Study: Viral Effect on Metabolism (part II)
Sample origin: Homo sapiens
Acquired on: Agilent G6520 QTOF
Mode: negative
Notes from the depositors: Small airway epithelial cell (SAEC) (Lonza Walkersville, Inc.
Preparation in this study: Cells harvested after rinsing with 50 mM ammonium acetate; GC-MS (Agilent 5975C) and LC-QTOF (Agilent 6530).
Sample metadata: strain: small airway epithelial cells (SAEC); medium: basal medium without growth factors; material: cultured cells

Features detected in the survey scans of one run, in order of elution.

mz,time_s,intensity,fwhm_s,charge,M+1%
148.041,129,1.7e3,15,-,-
85.030,129,1.7e3,29,-,-
206.162,129,1.5e3,19,-,-
115.040,129,1.3e3,23,-,-
390.814,129,1.1e3,40,-,-
744.172,129,1.1e3,16,1,67
759.151,129,1.1e3,13,-,-
192.068,129,1.1e3,13,-,-
265.110,130,2.4e3,12,-,-
543.154,130,1.8e3,18,-,-
415.039,130,1.4e3,18,-,-
225.084,130,1.4e3,14,-,-
749.171,130,1.3e3,18,-,-
135.047,130,1.2e3,38,-,-
367.104,131,2.9e3,23,-,-
235.178,131,1.9e3,9,-,-
253.079,131,1.4e3,9,-,-
386.817,131,1.4e3,17,-,-
356.105,131,1.4e3,10,-,-
227.108,132,3.8e3,12,-,-
212.075,132,2.1e3,11,-,-
757.157,132,1.4e3,17,-,-
271.089,132,1.3e3,8,-,-
138.020,132,1.1e3,24,-,-
404.105,133,2.8e3,16,-,-
529.157,133,1.7e3,23,-,-
352.856,133,1.4e3,19,-,-
144.045,133,1.3e3,11,-,-
296.081,133,1.2e3,12,-,-
344.117,135,2.7e3,28,-,-
1029.611,135,1.9e3,11,-,-
238.093,135,1.1e3,9,-,-
972.602,136,2.1e3,10,-,-
1001.582,136,1.9e3,13,1,76
209.070,136,1.8e3,12,-,-
143.035,136,1.8e3,22,-,-
1027.598,136,1.7e3,12,-,-
235.043,136,1.5e3,7,-,-
291.101,136,1.3e3,13,-,-
261.062,136,1.2e3,7,-,-
987.596,136,1.2e3,10,-,-
262.076,136,1.2e3,8,-,-
1055.627,136,1.2e3,13,-,-
285.266,136,1.1e3,11,-,-
186.974,137,3.7e3,11,-,-
700.550,137,2.4e3,9,1,61
682.588,137,2.1e3,33,-,-
684.596,137,2.0e3,16,-,-
973.593,137,1.5e3,14,-,-
129.091,137,1.4e3,36,-,-
205.054,137,1.3e3,11,-,-
974.608,137,1.2e3,10,-,-
852.550,137,1.1e3,5,-,-
265.147,138,3.6e3,10,-,-
579.206,138,3.2e3,9,1,36
802.567,138,2.3e3,9,-,-
337.235,138,2.2e3,52,-,-
521.171,138,2.2e3,25,1,33
174.956,138,1.9e3,9,-,-
181.070,138,1.5e3,9,-,-
155.947,138,1.5e3,10,-,-
461.043,138,1.5e3,9,-,-
127.005,138,1.3e3,15,-,-
365.103,138,1.3e3,11,-,-
156.946,138,1.3e3,8,-,-
499.147,138,1.1e3,8,-,-
136.937,139,3.8e3,10,-,-
311.168,139,3.3e3,15,-,-
121.030,139,3.0e3,22,-,-
221.028,139,2.6e3,10,-,-
173.958,139,1.9e3,9,-,-
165.023,139,1.8e3,5,-,-
739.536,139,1.7e3,7,-,-
168.968,139,1.6e3,8,-,-
285.046,140,3.1e3,11,-,-
247.045,140,3.0e3,8,-,-
202.053,140,1.6e3,10,-,-
297.152,140,1.5e3,20,-,-
383.064,140,1.5e3,26,-,-
155.946,140,1.4e3,10,-,-
605.997,140,1.3e3,169,-,-
293.178,140,1.3e3,14,-,-
306.998,140,1.3e3,15,-,-
261.058,140,1.3e3,9,-,-
691.975,140,1.1e3,63,-,-
882.996,141,3.0e3,13,-,-
253.021,141,2.0e3,12,-,-
183.011,141,1.5e3,25,-,-
285.094,141,1.5e3,4,-,-
112.986,141,1.4e3,14,-,-
727.993,141,1.4e3,13,-,-
840.004,141,1.1e3,10,-,-
116.928,142,3.9e3,10,-,-
339.199,142,2.4e3,15,-,-
137.028,142,2.3e3,14,-,-
866.006,142,1.2e3,17,-,-
697.482,143,3.6e3,5,-,-
867.002,143,3.5e3,14,1,24
325.184,143,3.5e3,16,1,28
730.542,143,2.7e3,13,-,-
715.971,143,2.6e3,12,-,-
269.247,143,2.5e3,15,-,-
826.534,143,1.9e3,13,-,-
211.133,143,1.4e3,6,-,-
257.239,143,1.3e3,24,-,-
880.580,143,1.3e3,12,-,-
419.249,143,1.2e3,10,-,-
858.619,143,1.1e3,12,-,-
808.617,144,3.7e3,8,-,-
618.484,144,3.5e3,13,1,34
814.560,144,3.3e3,5,1,56
673.483,144,3.1e3,5,-,-
739.528,144,2.8e3,4,-,-
645.456,144,2.8e3,6,-,-
834.603,144,2.7e3,6,-,-
784.583,144,2.4e3,5,1,59
657.483,144,2.4e3,7,1,54
685.516,144,2.0e3,4,-,-
659.498,144,1.7e3,5,-,-
642.483,144,1.7e3,6,-,-
731.536,144,1.5e3,7,-,-
669.445,144,1.5e3,6,-,-
840.575,144,1.5e3,5,-,-
860.612,144,1.3e3,5,-,-
783.002,144,1.2e3,12,-,-
699.531,145,3.8e3,15,-,-
236.180,145,2.8e3,8,-,-
774.553,145,2.5e3,7,1,56
687.535,145,2.0e3,5,-,-
810.677,145,1.4e3,12,1,67
239.079,145,1.4e3,17,-,-
580.360,146,2.4e3,4,-,-
540.364,146,1.9e3,4,-,-
582.358,146,1.9e3,4,-,-
556.327,146,1.8e3,5,-,-
581.366,146,1.7e3,8,-,-
894.942,147,2.4e3,5,-,-
433.294,147,1.8e3,22,-,-
767.542,148,3.0e3,9,-,-
296.082,148,3.0e3,10,-,-
844.944,148,2.8e3,7,1,23
794.948,148,2.8e3,7,1,18
116.963,148,1.6e3,68,-,-
757.155,148,1.1e3,61,-,-
236.177,148,1.1e3,12,-,-
239.074,149,1.5e3,13,-,-
271.030,149,1.2e3,16,-,-
1066.645,150,3.1e3,17,1,73
1092.658,150,1.8e3,18,1,53
388.815,150,1.5e3,37,-,-
738.508,151,3.7e3,7,-,-
720.497,152,2.4e3,10,1,53
746.532,152,2.0e3,13,-,-
1064.628,152,1.7e3,15,1,68
1082.642,152,1.6e3,14,1,68
722.183,153,1.5e3,62,-,-
282.251,153,1.1e3,37,-,-
660.459,155,3.4e3,8,1,43
670.480,155,2.9e3,9,1,44
264.160,155,2.2e3,8,-,-
247.060,155,2.1e3,11,-,-
1038.616,155,1.1e3,16,1,73
209.069,156,3.9e3,55,1,16
743.169,156,2.9e3,61,1,35
644.465,156,2.5e3,9,1,44
1028.595,156,1.4e3,14,-,-
354.852,156,1.2e3,75,-,-
407.278,156,1.2e3,12,-,-
1040.629,157,3.6e3,16,1,58
727.188,157,3.2e3,57,1,36
1058.638,157,3.2e3,16,1,63
1030.609,157,2.3e3,11,1,48
125.019,157,1.2e3,9,-,-
844.946,158,2.7e3,15,-,-
594.965,158,2.4e3,14,-,-
143.033,158,1.4e3,16,-,-
1068.660,159,3.6e3,19,1,59
286.102,159,2.7e3,133,-,-
176.984,159,1.3e3,46,-,-
794.948,160,3.5e3,15,-,-
401.056,160,3.5e3,16,1,21
1094.674,160,1.9e3,19,1,69
744.952,161,3.6e3,20,1,25
381.076,161,1.8e3,11,-,-
353.048,162,3.3e3,7,-,-
216.035,162,1.2e3,8,-,-
461.044,162,1.1e3,19,-,-
694.956,163,3.0e3,10,1,21
444.971,163,2.9e3,35,-,-
494.968,163,2.6e3,36,-,-
403.135,163,1.8e3,59,-,-
558.320,163,1.2e3,5,-,-
741.182,164,2.6e3,61,-,-
243.061,164,1.8e3,16,-,-
366.109,164,1.4e3,13,-,-
242.077,164,1.3e3,9,-,-
383.063,164,1.2e3,6,-,-
1069.304,164,1.1e3,60,1,50
723.180,164,1.1e3,62,-,-
503.161,165,2.8e3,137,-,-
